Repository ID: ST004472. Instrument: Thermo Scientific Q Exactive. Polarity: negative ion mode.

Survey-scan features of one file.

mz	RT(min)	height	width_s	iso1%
119.035	3.43	3.6e4	2	-
143.990	3.44	1.5e5	5	-
144.100	3.44	1.2e5	8	-
159.000	3.44	9.6e4	9	-
173.957	3.44	9.4e4	7	-
130.059	3.45	8.1e4	3	-
91.055	3.45	5.1e4	15	-
144.101	3.46	1.8e5	6	-
132.045	3.46	1.5e5	13	-
281.248	3.46	1.3e5	17	-
279.233	3.46	1.2e5	13	-
156.065	3.46	8.5e4	22	-
191.090	3.46	4.5e4	16	-
178.815	3.46	4.4e4	31	-
115.003	3.46	3.6e4	32	-
169.040	3.47	9.0e4	31	-
215.082	3.47	5.0e4	22	-
255.362	3.47	4.4e4	4	-
157.077	3.48	4.2e4	26	-
176.071	3.49	3.2e5	26	11
218.082	3.49	7.1e4	24	-
257.239	3.49	6.9e4	4	-
78.896	3.49	3.9e4	11	-
119.035	3.51	3.6e4	7	-
160.067	3.52	3.8e5	24	-
123.902	3.52	2.3e5	5	-
156.045	3.52	8.7e4	25	-
255.364	3.52	5.6e4	4	-
309.170	3.52	4.8e4	15	-
143.990	3.53	2.3e5	11	10
131.069	3.53	1.7e5	14	-
169.077	3.53	7.0e4	25	-
94.951	3.53	7.0e4	9	-
173.957	3.53	6.7e4	4	-
146.052	3.54	8.0e4	19	-
146.049	3.54	4.1e4	22	-
135.045	3.55	9.3e4	6	-
241.073	3.55	5.1e4	6	-
160.061	3.55	4.1e4	17	-
132.045	3.56	1.6e5	13	-
131.070	3.56	1.5e5	4	-
157.053	3.56	1.4e5	4	-
269.248	3.56	7.7e4	14	-
95.010	3.56	6.5e4	6	-
255.362	3.57	1.2e5	4	-
257.239	3.57	1.2e5	5	-
129.102	3.57	4.8e4	5	-
148.906	3.58	9.0e4	4	-
130.931	3.58	6.7e4	31	-
447.134	3.59	1.6e5	10	19
116.050	3.59	5.3e4	26	-
129.009	3.59	4.9e4	10	-
414.301	3.61	9.5e4	10	30
159.058	3.62	2.3e5	10	-
361.064	3.62	8.9e4	16	-
315.254	3.62	6.2e4	10	29
145.042	3.62	5.7e4	21	-
225.139	3.63	4.3e4	22	-
143.990	3.64	2.1e5	15	10
144.100	3.65	1.9e5	6	9
255.363	3.65	1.3e5	6	-
188.905	3.66	6.0e4	57	-
248.997	3.67	1.3e5	12	13
146.061	3.67	1.1e5	17	-
211.036	3.67	7.4e4	19	-
95.010	3.67	4.6e4	12	-
336.898	3.68	7.8e4	54	27
129.009	3.68	4.7e4	8	-
154.014	3.68	3.8e4	21	-
92.050	3.69	2.0e5	10	6
120.045	3.69	8.4e4	23	-
92.025	3.71	3.8e4	26	-
241.217	3.74	1.2e5	16	-
356.171	3.75	2.8e5	14	19
329.152	3.76	4.9e4	13	28
236.105	3.77	2.6e5	14	-
220.147	3.77	6.2e4	12	-
158.125	3.79	3.1e5	3	-
143.991	3.79	6.6e4	6	-
181.941	3.79	3.8e4	9	-
144.100	3.80	8.5e4	13	-
295.183	3.81	3.8e4	7	-
200.092	3.82	3.9e4	17	-
158.124	3.83	2.8e5	6	-
264.008	3.83	1.4e5	16	11
148.906	3.85	4.3e4	18	-
181.077	3.89	1.6e5	18	12
157.998	3.90	2.4e5	8	-
157.998	3.96	2.0e5	5	9
158.125	3.96	1.3e5	5	-
158.124	4.04	2.1e5	11	-
200.119	4.04	5.8e4	199	-
167.061	4.07	3.8e5	9	12
401.087	4.07	1.5e5	10	23
258.921	4.07	1.4e5	14	-
198.954	4.07	1.2e5	14	-
221.104	4.07	1.2e5	39	-
282.073	4.07	1.1e5	11	-
276.931	4.07	9.0e4	44	-
98.949	4.07	7.1e4	42	-
222.990	4.07	6.9e4	12	-
94.951	4.07	6.7e4	5	-
205.159	4.07	5.9e4	53	-
300.968	4.07	5.8e4	49	-
161.108	4.07	4.4e4	66	-
146.966	4.09	3.7e5	12	-
301.119	4.09	5.1e4	11	-
159.009	4.09	4.8e4	12	-
214.108	4.09	4.8e4	10	-
101.981	4.09	3.7e4	12	-
157.997	4.12	1.6e5	16	-
297.243	4.12	1.3e5	20	19
339.927	4.12	7.1e4	12	-
124.984	4.12	5.2e4	13	-
257.925	4.12	4.1e4	12	-
357.938	4.12	4.0e4	12	-
120.056	4.12	4.0e4	119	-
107.050	4.14	1.0e5	22	-
81.046	4.14	9.5e4	146	-
105.979	4.14	5.4e4	17	-
153.067	4.14	5.1e4	12	-
90.035	4.14	3.8e4	19	-
95.980	4.16	4.0e5	89	-
196.994	4.16	3.2e5	14	-
96.977	4.16	2.8e5	89	-
179.035	4.16	2.4e5	23	14
203.082	4.16	2.4e5	10	11
132.082	4.16	2.3e5	10	-
185.154	4.16	2.2e5	12	-
118.030	4.16	2.1e5	30	-
239.059	4.16	1.9e5	19	-
187.051	4.16	1.8e5	19	-
176.071	4.16	1.6e5	14	-
120.016	4.16	1.4e5	89	-
205.062	4.16	1.2e5	10	-
249.088	4.16	1.1e5	12	-
223.028	4.16	9.1e4	17	-
167.019	4.16	8.6e4	10	-
122.976	4.16	6.6e4	42	-
235.121	4.16	6.6e4	17	-
221.030	4.16	6.2e4	82	-
77.969	4.16	6.2e4	88	-
352.213	4.16	5.9e4	17	-
313.078	4.16	5.6e4	12	-
91.022	4.16	4.7e4	13	-
131.061	4.16	4.7e4	14	-
78.967	4.16	4.6e4	86	-
112.004	4.16	4.0e4	12	-
327.181	4.16	3.9e4	19	-
159.056	4.19	4.3e5	16	10
269.212	4.19	3.6e5	7	15
236.105	4.19	2.7e5	14	14
183.066	4.19	2.6e5	23	-
218.093	4.19	2.5e5	19	-
181.017	4.19	2.4e5	16	-
221.154	4.19	2.4e5	14	16
147.012	4.19	2.0e5	14	-
108.045	4.19	1.6e5	9	-
165.040	4.19	1.6e5	14	-
281.248	4.19	1.3e5	14	-
156.001	4.19	1.3e5	100	-
391.288	4.19	1.1e5	12	-
196.025	4.19	1.1e5	14	-
331.267	4.19	9.9e4	10	-
287.103	4.19	9.9e4	7	-
232.979	4.19	9.4e4	14	-
137.940	4.19	8.3e4	13	-
108.021	4.19	8.1e4	32	-
220.147	4.19	7.2e4	14	-
180.030	4.19	7.0e4	11	-
213.186	4.19	6.7e4	84	-
138.056	4.19	6.5e4	9	-
291.114	4.19	6.1e4	9	-
269.248	4.19	5.9e4	16	-
512.268	4.19	5.5e4	6	-
209.067	4.19	5.4e4	10	-
325.184	4.19	5.3e4	10	-
221.121	4.19	5.3e4	16	-
236.165	4.19	5.3e4	6	-
351.221	4.19	5.2e4	6	-
112.999	4.19	5.0e4	10	-
328.109	4.19	4.5e4	10	-
253.087	4.19	4.4e4	7	-
149.009	4.19	4.3e4	7	-
218.987	4.19	4.1e4	7	-
136.026	4.19	3.9e4	16	-
145.050	4.19	3.9e4	23	-
80.917	4.21	3.8e5	14	-
78.919	4.21	3.3e5	13	-
173.072	4.21	3.2e5	9	-
166.051	4.21	3.1e5	10	-
99.009	4.21	1.9e5	12	-
253.144	4.21	1.8e5	7	-
191.979	4.21	1.6e5	9	-
137.986	4.21	1.4e5	17	-
156.066	4.21	1.3e5	7	-
119.947	4.21	1.1e5	9	-
209.154	4.21	1.1e5	9	-
158.028	4.21	1.0e5	10	-
152.046	4.21	8.1e4	10	-
145.087	4.21	8.0e4	19	-
136.991	4.21	7.5e4	98	-
200.093	4.21	7.1e4	7	-
84.009	4.21	7.0e4	10	-
105.046	4.21	6.6e4	142	-
191.107	4.21	6.4e4	40	-
289.101	4.21	6.4e4	6	-
309.170	4.21	6.1e4	17	-
117.019	4.21	6.0e4	32	-
103.040	4.21	5.4e4	47	-
241.181	4.21	5.2e4	6	-
311.168	4.21	4.6e4	7	-
141.046	4.21	4.3e4	22	-
167.071	4.21	3.9e4	13	-
213.015	4.21	3.8e4	37	-
96.976	4.21	3.6e4	12	-
87.009	4.24	4.1e5	9	-
131.037	4.24	3.2e5	6	-
329.152	4.24	2.8e5	7	-
131.069	4.24	2.8e5	7	-
118.066	4.24	2.6e5	10	-
165.055	4.24	2.5e5	7	-
135.945	4.24	2.4e5	13	-
116.928	4.24	2.4e5	25	-
92.050	4.24	2.3e5	6	-
299.259	4.24	2.0e5	7	-
92.928	4.24	1.9e5	6	-
187.054	4.24	1.7e5	7	-
281.041	4.24	1.5e5	7	-
151.040	4.24	1.5e5	21	-
145.053	4.24	1.4e5	6	-
330.919	4.24	1.3e5	7	-
131.050	4.24	1.1e5	6	-
94.925	4.24	1.0e5	7	-
168.030	4.24	9.8e4	13	-
88.004	4.24	9.7e4	14	-
173.004	4.24	8.9e4	7	-
331.149	4.24	8.3e4	7	-
160.043	4.24	7.5e4	6	-
113.024	4.24	6.7e4	9	-
332.916	4.24	6.2e4	6	-
166.014	4.24	5.7e4	20	-
312.908	4.24	5.6e4	12	-
185.039	4.24	5.4e4	7	-
100.004	4.24	5.0e4	9	-
173.118	4.24	4.8e4	13	-
227.165	4.24	4.7e4	6	-
177.030	4.24	4.5e4	16	-
156.045	4.24	4.4e4	11	-
178.014	4.24	4.4e4	19	-
143.991	4.24	4.2e4	16	-
206.046	4.24	4.1e4	6	-
123.045	4.24	3.8e4	20	-
126.056	4.24	3.6e4	92	-
188.035	4.26	4.3e5	7	-
235.181	4.26	3.9e5	7	-
255.171	4.26	3.8e5	4	-
93.034	4.26	3.8e5	9	-
128.071	4.26	3.3e5	6	-
183.041	4.26	3.2e5	9	-
155.082	4.26	3.1e5	6	-
764.524	4.26	2.9e5	6	-
271.228	4.26	2.8e5	6	-
162.019	4.26	2.8e5	10	-
165.019	4.26	2.4e5	91	-
149.024	4.26	2.4e5	16	-
233.002	4.26	2.4e5	4	-
592.363	4.26	2.3e5	4	77
255.054	4.26	1.8e5	6	-
189.067	4.26	1.6e5	11	-
185.118	4.26	1.4e5	7	-
313.094	4.26	1.3e5	6	-
161.035	4.26	1.2e5	13	-
185.035	4.26	1.2e5	7	-
141.092	4.26	1.2e5	7	-
84.020	4.26	1.2e5	6	-
116.071	4.26	1.0e5	97	-
199.134	4.26	1.0e5	7	-
213.149	4.26	1.0e5	7	-
200.050	4.26	9.4e4	4	-
127.076	4.26	9.4e4	7	-
155.108	4.26	9.4e4	11	-
96.970	4.26	9.3e4	6	-
176.035	4.26	9.0e4	9	-
94.030	4.26	8.9e4	96	-
203.046	4.26	8.5e4	7	-
167.035	4.26	8.2e4	17	-
163.015	4.26	8.2e4	7	-
170.082	4.26	7.9e4	6	-
192.030	4.26	7.4e4	10	-
201.113	4.26	7.2e4	7	-
126.019	4.26	6.8e4	9	-
225.007	4.26	6.6e4	6	-
117.054	4.26	6.4e4	10	-
139.015	4.26	6.3e4	17	-
169.087	4.26	6.0e4	97	-
178.051	4.26	6.0e4	9	-
185.082	4.26	5.8e4	20	-
71.013	4.26	5.6e4	132	-
114.019	4.26	5.5e4	23	-
187.097	4.26	5.3e4	9	-
112.015	4.26	5.2e4	44	-
113.061	4.26	5.2e4	6	-
142.051	4.26	5.1e4	13	-
99.020	4.26	4.6e4	22	-
139.076	4.26	4.5e4	25	-
127.040	4.26	4.4e4	14	-
191.046	4.26	4.3e4	10	-
194.046	4.26	4.0e4	7	-
278.114	4.26	3.7e4	11	-
156.030	4.28	4.2e5	6	-
87.045	4.28	3.8e5	126	-
85.029	4.28	3.7e5	13	-
184.051	4.28	2.9e5	9	-
98.025	4.28	2.5e5	109	-
138.019	4.28	2.4e5	202	-
154.051	4.28	2.2e5	7	-
215.015	4.28	1.9e5	9	-
742.539	4.28	1.8e5	7	-
345.087	4.28	1.7e5	7	-
150.056	4.28	1.3e5	9	-
134.894	4.28	1.3e5	7	-
124.040	4.28	1.2e5	4	-
140.035	4.28	1.1e5	7	-
170.046	4.28	1.0e5	9	-
157.998	4.28	1.0e5	16	-
261.034	4.28	9.3e4	6	-
158.125	4.28	7.8e4	25	-
122.025	4.28	7.2e4	13	-
186.067	4.28	7.1e4	7	-
137.083	4.28	7.0e4	6	-
318.167	4.28	6.9e4	6	-
125.035	4.28	6.7e4	7	-
167.836	4.28	6.5e4	10	-
157.087	4.28	6.4e4	111	-
136.863	4.28	6.1e4	7	-
169.833	4.28	4.7e4	9	-
113.035	4.28	4.7e4	19	-
112.040	4.28	4.7e4	99	-
128.035	4.28	4.1e4	100	-
159.066	4.28	4.0e4	29	-
137.035	4.28	3.9e4	26	-
211.134	4.28	3.8e4	13	-
99.045	4.28	3.8e4	23	-
165.078	4.31	1.7e5	7	-
892.606	4.31	1.5e5	6	52
134.865	4.31	1.2e5	10	-
217.011	4.31	6.2e4	7	-
840.575	4.33	4.1e5	7	52
864.575	4.33	1.7e5	7	47
866.554	4.33	1.5e5	6	-
894.585	4.33	1.1e5	7	49
866.590	4.33	7.4e4	6	-
188.905	4.33	5.1e4	75	-
306.103	4.33	4.3e4	10	-
842.555	4.36	3.4e5	7	47
279.092	4.36	5.3e4	9	-
369.098	4.36	3.8e4	10	-
844.606	4.38	1.2e5	9	60
846.586	4.38	1.2e5	9	45
197.093	4.38	4.9e4	82	-
100.022	4.38	4.0e4	119	-
236.997	4.38	3.6e4	14	-
121.004	4.40	4.5e4	194	-
816.575	4.43	1.8e5	10	44
818.554	4.43	1.7e5	10	39
405.909	4.43	1.4e5	10	-
96.009	4.43	1.3e5	133	-
251.097	4.43	9.1e4	7	-
281.107	4.43	7.1e4	7	-
137.024	4.43	5.3e4	106	-
168.056	4.45	7.2e4	26	-
464.125	4.45	6.1e4	9	-
378.136	4.45	4.6e4	7	-
490.149	4.45	3.9e4	7	-
93.009	4.45	3.8e4	98	-
405.905	4.48	2.0e5	7	25
406.426	4.48	2.0e5	7	26
86.025	4.48	1.4e5	142	-
488.170	4.48	1.2e5	9	27
172.061	4.48	9.9e4	9	-
378.130	4.48	9.0e4	7	-
295.087	4.48	7.9e4	9	-
200.056	4.48	6.9e4	12	-
111.009	4.48	5.2e4	107	-
835.323	4.48	5.0e4	7	63
119.035	4.48	4.9e4	49	-
502.155	4.48	4.4e4	7	-
366.161	4.50	2.1e5	9	24
112.985	4.50	1.4e5	186	-
336.898	4.50	8.3e4	63	-
263.052	4.50	6.8e4	9	-
102.038	4.50	4.8e4	108	-
236.033	4.50	3.6e4	10	-
181.062	4.52	3.9e5	9	8
115.040	4.52	3.1e5	96	-
120.020	4.52	9.8e4	89	-
187.107	4.52	6.7e4	221	-
212.068	4.52	6.5e4	90	-
101.006	4.52	4.3e4	85	-
